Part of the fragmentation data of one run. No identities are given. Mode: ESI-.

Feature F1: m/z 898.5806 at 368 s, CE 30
224.070 15
281.249 100
317.212 51
351.057 15
356.690 12
586.262 12
782.893 14

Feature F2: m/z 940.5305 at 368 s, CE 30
141.017 100
147.841 5
166.082 5
878.078 5

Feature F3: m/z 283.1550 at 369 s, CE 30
283.264 100
283.347 1

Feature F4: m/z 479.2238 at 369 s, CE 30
56.372 87
59.014 96
123.015 100
123.929 77

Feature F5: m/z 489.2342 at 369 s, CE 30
59.014 100
154.859 43
159.854 41
464.882 40

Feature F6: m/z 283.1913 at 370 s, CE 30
283.183 1
283.198 1
283.264 100
283.347 1

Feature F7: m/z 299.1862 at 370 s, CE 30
59.014 74
87.009 83
217.005 94
299.190 100

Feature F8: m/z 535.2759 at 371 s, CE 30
59.014 100
61.988 87
117.840 72
181.848 83

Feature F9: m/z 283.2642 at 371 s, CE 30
283.183 1
283.199 1
283.264 100
283.330 1
283.346 1

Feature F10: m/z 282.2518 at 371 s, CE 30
52.066 8
62.590 8
64.614 9
70.817 12
156.963 8
189.437 8
282.252 100

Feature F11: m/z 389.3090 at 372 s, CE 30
57.034 6
59.014 100
87.009 9
269.802 5

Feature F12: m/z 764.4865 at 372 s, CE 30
247.067 34
269.249 95
315.197 100
359.674 37
405.761 34

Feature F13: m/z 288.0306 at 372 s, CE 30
59.014 100
151.850 3
151.950 2
185.963 5
203.973 12
227.974 14
228.980 3

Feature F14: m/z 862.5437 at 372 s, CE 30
93.925 8
152.996 9
208.097 7
269.250 26
281.247 8
293.213 9
293.785 7
394.761 9
862.545 100

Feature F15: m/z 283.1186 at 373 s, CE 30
283.183 1
283.198 1
283.264 100
283.329 1
283.347 1

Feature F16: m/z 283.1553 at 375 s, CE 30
283.183 1
283.264 100
283.347 1

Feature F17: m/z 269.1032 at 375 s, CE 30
72.993 100

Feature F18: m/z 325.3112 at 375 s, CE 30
50.042 12
60.952 14
74.058 13
87.009 15
205.094 11
254.106 13
281.213 17
325.313 100

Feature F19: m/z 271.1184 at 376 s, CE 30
59.014 43
72.028 22
85.066 21
87.009 57
97.066 28
183.104 32
227.129 37
271.121 100

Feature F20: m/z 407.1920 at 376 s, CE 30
55.930 65
59.014 88
61.988 100
75.059 66
99.045 75
407.197 67

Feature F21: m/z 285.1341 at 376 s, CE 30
284.185 1
284.268 100
284.332 1
284.350 1
285.205 1
285.271 34

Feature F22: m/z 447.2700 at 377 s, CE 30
59.014 48
61.988 62
141.017 52
283.265 30
284.268 100
366.270 67

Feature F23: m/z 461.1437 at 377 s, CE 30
59.014 32
61.988 5
99.046 4
113.061 5
156.111 5
162.894 14
273.095 4
273.131 4
283.265 14
284.270 9
296.318 5
429.155 100

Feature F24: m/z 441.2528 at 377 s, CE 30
59.014 22
61.988 12
88.967 9
158.056 9
218.853 9
283.264 16
352.877 9
441.255 100

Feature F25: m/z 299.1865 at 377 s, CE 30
59.014 53
87.009 40
104.072 22
174.101 23
187.152 24
217.004 36
254.251 24
299.188 100

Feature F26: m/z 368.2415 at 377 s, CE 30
50.226 15
61.988 100
111.716 18
112.160 18

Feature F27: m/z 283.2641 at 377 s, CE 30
283.264 100
283.346 1

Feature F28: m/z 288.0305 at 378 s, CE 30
59.014 100
87.009 3
185.963 6
203.974 12
227.973 20
228.982 4

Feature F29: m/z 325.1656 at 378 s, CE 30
325.165 25
325.237 47
325.314 100
459.639 17
1337.765 18

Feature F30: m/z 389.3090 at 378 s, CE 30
59.014 100
87.009 9
113.062 7
125.041 6

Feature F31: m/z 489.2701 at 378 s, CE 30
59.014 100
87.009 57
97.066 37
100.934 31
108.846 28
143.071 37
145.867 30
208.227 30
220.247 29

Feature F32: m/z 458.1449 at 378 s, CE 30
59.014 25
61.988 52
197.765 15
387.698 18
426.154 100

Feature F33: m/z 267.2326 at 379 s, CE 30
129.472 4
267.233 100

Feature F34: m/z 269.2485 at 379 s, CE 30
50.013 8
72.993 11
82.914 9
203.761 10
225.151 8
269.249 100

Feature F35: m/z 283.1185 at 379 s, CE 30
283.264 100
283.347 1

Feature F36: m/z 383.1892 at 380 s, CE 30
59.014 100
136.912 57
147.950 57
227.176 56
294.190 59
312.910 59
372.874 62

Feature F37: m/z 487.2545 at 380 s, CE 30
57.035 36
59.014 100
132.895 41
325.101 45
368.433 47
458.688 43

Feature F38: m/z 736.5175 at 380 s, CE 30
367.186 4
498.665 4
658.769 4
736.518 100

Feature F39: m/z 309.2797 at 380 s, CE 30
98.025 1
309.280 100

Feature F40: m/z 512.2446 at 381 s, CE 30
59.014 100
61.988 83
113.043 36
151.888 41
283.266 100

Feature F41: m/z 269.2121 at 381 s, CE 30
78.975 11
269.213 100

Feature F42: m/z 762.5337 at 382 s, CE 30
84.727 5
84.838 1
213.187 1
548.178 1
762.535 100

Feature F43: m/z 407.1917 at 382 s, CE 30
164.992 88
191.776 86
265.942 100
389.258 88

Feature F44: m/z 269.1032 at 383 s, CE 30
64.078 58
72.993 100
78.069 57
117.128 64

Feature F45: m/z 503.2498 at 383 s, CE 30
57.034 39
59.014 100
65.980 34
79.064 37
100.934 42
103.141 34
105.996 33
432.182 48

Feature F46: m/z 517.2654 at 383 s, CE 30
59.014 100
97.066 99
185.937 48
452.458 48
506.808 53

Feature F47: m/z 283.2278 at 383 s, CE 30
283.264 100
283.347 1

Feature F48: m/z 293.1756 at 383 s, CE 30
54.976 60
145.836 58
149.108 53
187.875 61
193.160 100
249.186 62
287.276 57
293.179 67

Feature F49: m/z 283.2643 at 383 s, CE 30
283.264 100
283.330 1
283.346 1

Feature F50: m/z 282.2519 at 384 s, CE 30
53.794 6
56.793 8
107.355 7
282.252 100

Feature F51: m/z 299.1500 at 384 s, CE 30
57.035 41
59.014 89
113.061 35
181.199 42
217.003 100
268.263 39
299.152 69

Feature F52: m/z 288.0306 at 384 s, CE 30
59.014 100
123.153 2
145.838 3
161.851 3
185.963 4
203.973 12
227.973 13
228.981 3
260.752 2

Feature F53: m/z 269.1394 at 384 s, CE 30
237.868 100

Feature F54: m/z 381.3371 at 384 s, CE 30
59.014 17
59.982 15
61.989 17
62.963 19
84.871 15
96.060 16
217.003 21
283.265 24
381.341 100

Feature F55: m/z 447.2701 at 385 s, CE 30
59.014 100
191.111 25
283.266 87
353.437 25
365.266 34
366.393 23

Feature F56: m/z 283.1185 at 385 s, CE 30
282.251 1
283.264 100
283.347 1

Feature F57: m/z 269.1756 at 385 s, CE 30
269.144 9
269.178 22
269.212 79
269.249 100

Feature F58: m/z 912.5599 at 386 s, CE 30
115.966 8
220.307 7
295.265 14
912.558 100

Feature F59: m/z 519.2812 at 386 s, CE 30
57.035 58
59.014 100
61.988 53
87.009 40
99.046 46
125.903 44

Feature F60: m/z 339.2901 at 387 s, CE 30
73.030 9
178.819 10
272.337 9
278.263 9
339.287 100

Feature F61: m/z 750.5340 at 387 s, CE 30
117.963 2
174.150 2
480.276 2
637.480 2
750.536 100

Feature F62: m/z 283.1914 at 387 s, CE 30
283.184 1
283.198 1
283.264 100
283.329 1
283.347 1

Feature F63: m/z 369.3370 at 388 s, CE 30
59.014 7
78.025 3
99.009 10
264.226 4
323.332 11
342.119 4
369.341 100

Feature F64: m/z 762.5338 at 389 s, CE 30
79.965 27
552.118 30
649.669 30
762.537 100

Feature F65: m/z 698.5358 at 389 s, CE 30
74.025 11
77.616 5
134.545 3
294.669 3
296.411 3
698.537 100

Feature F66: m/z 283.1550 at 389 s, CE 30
283.198 1
283.264 100
283.329 1
283.346 1

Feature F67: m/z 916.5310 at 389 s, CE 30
124.989 16
141.017 100
165.368 14
189.447 14
459.818 17

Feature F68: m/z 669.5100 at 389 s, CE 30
99.606 15
234.518 16
669.511 100

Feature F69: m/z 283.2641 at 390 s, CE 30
283.199 1
283.264 100
283.346 1

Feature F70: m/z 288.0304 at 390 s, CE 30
59.014 100
109.091 2
152.919 2
185.963 4
203.973 12
227.973 12
228.981 5

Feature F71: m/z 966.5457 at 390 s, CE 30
141.017 100
146.094 3
291.738 3
301.218 7
433.420 3

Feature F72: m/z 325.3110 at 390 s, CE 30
59.014 9
102.984 7
281.213 10
322.212 8
325.313 100

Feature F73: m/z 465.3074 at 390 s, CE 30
59.014 100
139.143 21
405.286 37

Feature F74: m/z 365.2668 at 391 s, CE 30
59.014 12
267.189 6
283.264 100
365.268 20

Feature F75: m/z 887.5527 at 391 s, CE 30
168.044 11
203.182 6
204.184 5
257.228 12
258.231 19
259.236 11
301.217 82
302.221 100
303.223 56
304.228 11
313.881 4
528.300 5
812.516 7
813.518 19

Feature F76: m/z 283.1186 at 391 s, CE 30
282.253 1
283.198 1
283.264 100
283.329 1
283.346 1

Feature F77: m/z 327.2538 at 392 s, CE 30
59.014 52
110.907 17
140.079 17
309.246 19
327.258 100

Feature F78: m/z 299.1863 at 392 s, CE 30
58.996 24
59.014 60
87.009 34
125.059 27
299.190 100

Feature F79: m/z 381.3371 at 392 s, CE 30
381.342 100
584.414 12

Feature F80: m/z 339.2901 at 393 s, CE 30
330.671 8
339.287 100

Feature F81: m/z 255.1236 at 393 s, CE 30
227.764 61
255.124 100

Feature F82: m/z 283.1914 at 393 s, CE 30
283.198 1
283.264 100
283.347 1

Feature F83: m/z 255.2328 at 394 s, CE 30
87.008 1
255.232 100

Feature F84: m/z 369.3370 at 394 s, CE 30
59.014 100
99.009 74
182.006 48
323.334 74
351.292 49

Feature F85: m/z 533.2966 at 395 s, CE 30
59.014 100
150.863 77
155.088 82
212.931 86
362.349 90

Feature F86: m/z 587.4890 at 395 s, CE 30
83.104 99
97.067 100
117.878 98
138.093 85

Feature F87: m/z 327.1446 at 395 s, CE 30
59.014 100

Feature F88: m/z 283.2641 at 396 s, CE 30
283.197 1
283.264 100
283.346 1

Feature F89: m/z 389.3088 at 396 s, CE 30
59.014 100
127.066 6
136.878 6
330.242 5

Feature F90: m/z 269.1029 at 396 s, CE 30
64.922 100

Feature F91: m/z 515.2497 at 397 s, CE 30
59.014 100
97.073 36
290.051 33
353.355 31

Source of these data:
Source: Caenorhabditis elegans
Mass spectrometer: Thermo Orbitrap ID-X Tribrid
Time: day 1 adult
Medium: NGM plates with OP50, 51 mM NaCl
Genotype: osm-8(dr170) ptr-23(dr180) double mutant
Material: whole worms (day 1 adults)
Method: negative mode lipidomics, C18
Sample: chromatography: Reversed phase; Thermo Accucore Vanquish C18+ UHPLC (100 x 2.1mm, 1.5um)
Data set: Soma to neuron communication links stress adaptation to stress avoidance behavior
